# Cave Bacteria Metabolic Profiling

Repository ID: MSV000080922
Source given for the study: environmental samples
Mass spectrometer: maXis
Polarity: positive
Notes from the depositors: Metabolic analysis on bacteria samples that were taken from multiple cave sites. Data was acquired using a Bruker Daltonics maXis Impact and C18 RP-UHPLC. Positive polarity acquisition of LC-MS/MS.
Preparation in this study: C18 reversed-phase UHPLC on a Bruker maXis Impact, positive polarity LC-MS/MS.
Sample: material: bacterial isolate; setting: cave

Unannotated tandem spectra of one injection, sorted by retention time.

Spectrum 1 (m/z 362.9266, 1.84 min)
90.977 (999), 91.983 (73), 92.985 (79), 105.073 (82), 123.091 (62), 156.076 (55), 158.964 (698), 159.081 (55), 165.134 (60), 226.951 (440), 227.004 (56), 227.961 (62), 263.139 (61), 279.173 (59), 298.119 (90), 319.151 (57), 323.118 (61), 361.221 (62)

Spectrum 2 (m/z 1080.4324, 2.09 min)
147.076 (344), 300.118 (228), 332.145 (234), 474.216 (267), 484.200 (278), 492.197 (213), 503.217 (217), 579.223 (567), 589.247 (204), 672.289 (330), 690.299 (197), 801.325 (200), 819.335 (360), 852.318 (209), 853.310 (220), 934.365 (246), 1062.411 (239), 1080.433 (999)

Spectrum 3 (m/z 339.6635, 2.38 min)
110.071 (131), 130.051 (141), 134.072 (136), 165.076 (83), 180.077 (400), 189.076 (108), 190.062 (219), 193.071 (174), 207.087 (103), 217.073 (201), 227.104 (111), 235.082 (999), 236.085 (208), 244.128 (114), 271.074 (83), 294.119 (128), 304.103 (421), 322.112 (314)

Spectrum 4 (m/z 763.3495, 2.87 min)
116.071 (310), 120.081 (174), 263.139 (999), 264.142 (171)

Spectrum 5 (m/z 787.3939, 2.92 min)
116.071 (76), 120.081 (32), 147.077 (62), 217.082 (35), 226.119 (32), 227.104 (42), 230.113 (110), 244.129 (999), 245.131 (131), 263.139 (179), 314.170 (47), 346.124 (99), 357.213 (45), 459.207 (83), 525.264 (103), 526.272 (35), 547.246 (49), 558.277 (38)

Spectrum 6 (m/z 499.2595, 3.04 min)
110.071 (283), 155.093 (142), 181.097 (180), 191.082 (302), 199.107 (91), 209.092 (95), 217.119 (999), 218.121 (116), 266.124 (164), 296.161 (87), 302.163 (84), 314.171 (469), 346.151 (566), 347.155 (115), 363.177 (537), 446.215 (216), 474.210 (855), 475.211 (260)

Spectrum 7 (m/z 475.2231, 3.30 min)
116.072 (60), 120.082 (61), 130.065 (109), 154.051 (73), 156.082 (80), 171.077 (367), 183.093 (266), 183.150 (92), 184.076 (792), 185.091 (224), 188.072 (86), 219.080 (143), 229.098 (999), 229.155 (965), 230.101 (168), 230.160 (145), 237.104 (59), 255.110 (60)

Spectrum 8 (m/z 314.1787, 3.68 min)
108.080 (60), 110.072 (109), 120.082 (414), 127.086 (73), 130.067 (100), 155.083 (135), 158.100 (69), 166.097 (65), 167.118 (65), 215.148 (72), 217.134 (999), 217.172 (63), 218.139 (90), 240.174 (65), 245.130 (425), 246.132 (84), 252.132 (70), 302.150 (117)

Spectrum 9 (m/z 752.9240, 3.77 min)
173.129 (76), 215.140 (999), 216.142 (102), 226.119 (246), 229.154 (79), 230.113 (92), 308.197 (91), 316.185 (98), 340.162 (413), 425.252 (80), 453.245 (306), 454.250 (76), 522.266 (87), 537.302 (92), 635.353 (99), 636.338 (77), 638.352 (153), 653.361 (176)

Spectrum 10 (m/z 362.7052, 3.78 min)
110.071 (69), 116.071 (999), 117.075 (79), 120.081 (226), 127.088 (186), 155.082 (644), 183.152 (256), 217.134 (814), 218.136 (128), 240.173 (102), 245.128 (576), 246.129 (76), 252.134 (216), 263.115 (89), 274.154 (75), 284.136 (70), 302.151 (148), 337.223 (167)

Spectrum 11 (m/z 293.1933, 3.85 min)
132.082 (90), 138.128 (103), 153.059 (113), 157.054 (95), 171.070 (211), 175.065 (107), 189.078 (110), 193.074 (94), 194.086 (530), 202.125 (84), 207.090 (140), 212.095 (684), 213.100 (121), 230.106 (999), 231.112 (154), 248.116 (334), 249.124 (86), 257.117 (121)

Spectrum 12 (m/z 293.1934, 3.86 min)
120.081 (123), 130.065 (151), 138.128 (176), 139.041 (121), 153.059 (153), 157.053 (302), 171.069 (164), 189.078 (155), 193.119 (178), 194.085 (683), 212.096 (999), 213.099 (154), 230.057 (121), 230.107 (840), 231.108 (141), 239.105 (184), 248.116 (642), 249.120 (154)

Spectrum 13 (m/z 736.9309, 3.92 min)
116.071 (78), 183.150 (103), 197.128 (51), 200.140 (90), 201.139 (180), 211.143 (56), 213.124 (999), 214.127 (125), 229.134 (98), 257.129 (220), 308.196 (56), 349.225 (57), 377.217 (51), 411.202 (71), 593.345 (48), 621.341 (129), 622.342 (56), 638.350 (65)

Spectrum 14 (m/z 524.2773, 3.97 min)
110.071 (639), 116.070 (444), 120.082 (255), 129.105 (302), 136.074 (220), 169.134 (999), 197.128 (688), 215.140 (272), 217.135 (406), 229.153 (432), 245.128 (347), 426.214 (454), 426.716 (330), 472.286 (240), 474.743 (866), 475.241 (803), 480.254 (529), 508.240 (306)

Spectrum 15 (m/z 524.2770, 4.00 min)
86.094 (439), 120.081 (529), 129.102 (454), 136.076 (356), 169.133 (999), 195.111 (340), 197.129 (480), 213.122 (312), 217.131 (410), 229.120 (360), 229.155 (522), 245.127 (382), 290.128 (310), 342.178 (354), 426.213 (484), 474.743 (515), 475.242 (338), 475.739 (360)

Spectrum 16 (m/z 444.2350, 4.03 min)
110.073 (325), 116.070 (999), 120.080 (853), 129.100 (501), 136.077 (701), 137.078 (259), 155.081 (928), 183.151 (764), 217.134 (421), 233.128 (618), 245.127 (451), 252.136 (667), 253.137 (306), 261.123 (510), 337.218 (294), 365.218 (374), 399.204 (395), 408.188 (392)

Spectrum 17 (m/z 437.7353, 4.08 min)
116.071 (705), 130.049 (95), 134.071 (999), 149.132 (98), 183.150 (96), 206.129 (172), 233.137 (164), 234.127 (179), 244.108 (115), 247.156 (517), 248.158 (146), 259.190 (190), 261.133 (168), 275.151 (320), 372.197 (104), 374.220 (125), 408.186 (298), 409.191 (94)

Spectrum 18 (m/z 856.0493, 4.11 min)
143.081 (241), 145.099 (148), 173.091 (176), 187.071 (185), 187.108 (999), 244.129 (262), 258.108 (261), 258.145 (157), 270.109 (319), 288.117 (571), 341.145 (135), 359.156 (447), 385.169 (167), 402.195 (136), 412.180 (250), 430.194 (380), 483.219 (184), 501.229 (216)

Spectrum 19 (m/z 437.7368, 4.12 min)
110.073 (261), 116.071 (544), 120.081 (135), 134.071 (938), 197.128 (113), 205.144 (175), 233.140 (192), 234.123 (125), 244.101 (114), 247.155 (999), 248.159 (205), 252.118 (120), 258.139 (124), 261.131 (195), 275.151 (182), 276.152 (114), 281.108 (116), 408.188 (229)

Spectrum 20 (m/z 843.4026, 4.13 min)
173.091 (115), 187.108 (999), 188.110 (198), 214.120 (206), 215.137 (120), 226.155 (205), 258.107 (130), 270.111 (160), 288.119 (148), 357.249 (231), 359.157 (149), 428.213 (107), 430.192 (183), 501.233 (284), 502.234 (117), 644.784 (120), 698.350 (127), 769.383 (127)

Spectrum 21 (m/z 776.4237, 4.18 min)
148.061 (83), 197.127 (218), 229.153 (93), 230.113 (235), 245.114 (999), 246.116 (118), 296.197 (174), 331.161 (124), 342.180 (133), 395.267 (107), 397.247 (95), 455.264 (160), 583.322 (263), 584.327 (133), 608.337 (92), 707.406 (124), 725.419 (190), 726.422 (124)

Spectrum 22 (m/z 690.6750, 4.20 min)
120.080 (379), 183.149 (309), 195.115 (261), 217.133 (206), 226.119 (496), 229.154 (284), 235.120 (205), 244.130 (276), 245.128 (190), 266.124 (216), 269.110 (416), 278.150 (207), 296.158 (322), 323.173 (211), 331.162 (505), 428.213 (999), 429.216 (265), 485.238 (357)

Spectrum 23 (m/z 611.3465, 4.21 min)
120.081 (167), 148.061 (84), 169.135 (251), 197.129 (436), 198.131 (82), 201.123 (96), 217.133 (120), 227.103 (103), 245.114 (999), 246.116 (123), 296.197 (273), 342.181 (196), 343.180 (84), 395.263 (130), 427.268 (98), 455.266 (123), 492.318 (94), 583.321 (226)

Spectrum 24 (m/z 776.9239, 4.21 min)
86.096 (134), 110.075 (125), 120.081 (187), 148.063 (139), 195.111 (124), 197.127 (207), 229.155 (262), 230.113 (216), 231.116 (148), 244.127 (182), 245.114 (999), 296.197 (260), 326.207 (150), 360.189 (117), 583.325 (253), 584.325 (121), 725.413 (109), 726.416 (235)

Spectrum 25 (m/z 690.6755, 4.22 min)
110.073 (452), 126.057 (281), 195.113 (334), 211.146 (250), 216.099 (242), 226.118 (689), 229.155 (505), 235.117 (308), 252.082 (284), 269.105 (355), 278.148 (359), 323.171 (391), 331.163 (499), 363.176 (347), 395.228 (244), 428.211 (999), 429.210 (379), 673.350 (262)

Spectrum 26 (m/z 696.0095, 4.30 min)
126.053 (282), 195.112 (513), 213.123 (349), 229.153 (334), 230.121 (390), 234.113 (332), 244.130 (312), 258.150 (293), 278.148 (318), 296.158 (399), 323.167 (310), 331.159 (550), 332.164 (297), 332.660 (330), 395.237 (416), 428.214 (999), 526.266 (288), 673.328 (288)

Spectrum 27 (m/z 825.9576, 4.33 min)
197.129 (172), 199.107 (213), 227.102 (428), 229.118 (165), 230.114 (282), 296.198 (282), 331.161 (258), 342.181 (208), 344.182 (999), 455.263 (151), 527.281 (113), 583.320 (483), 584.325 (164), 626.347 (160), 707.410 (202), 708.403 (139), 725.420 (461), 726.422 (146)

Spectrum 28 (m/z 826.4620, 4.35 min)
169.133 (257), 197.131 (333), 199.107 (239), 215.138 (201), 227.103 (409), 230.114 (437), 296.199 (469), 297.203 (197), 331.160 (232), 342.180 (281), 344.182 (999), 397.252 (232), 455.264 (370), 583.323 (614), 584.327 (370), 626.350 (282), 707.405 (218), 725.417 (330)

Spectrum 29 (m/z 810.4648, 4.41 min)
195.117 (89), 197.127 (98), 200.142 (77), 228.134 (92), 229.153 (77), 230.112 (83), 245.116 (85), 263.138 (501), 264.144 (90), 297.204 (63), 308.196 (60), 314.176 (78), 360.191 (999), 361.193 (304), 362.200 (71), 409.240 (76), 537.303 (60), 638.346 (83)

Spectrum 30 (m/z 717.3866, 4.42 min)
120.081 (140), 169.133 (491), 181.097 (105), 197.129 (278), 217.134 (115), 245.115 (999), 246.117 (126), 310.141 (293), 342.181 (176), 381.211 (302), 409.208 (603), 410.209 (133), 455.267 (220), 472.291 (125), 508.275 (334), 509.281 (127), 583.323 (470), 584.324 (200)
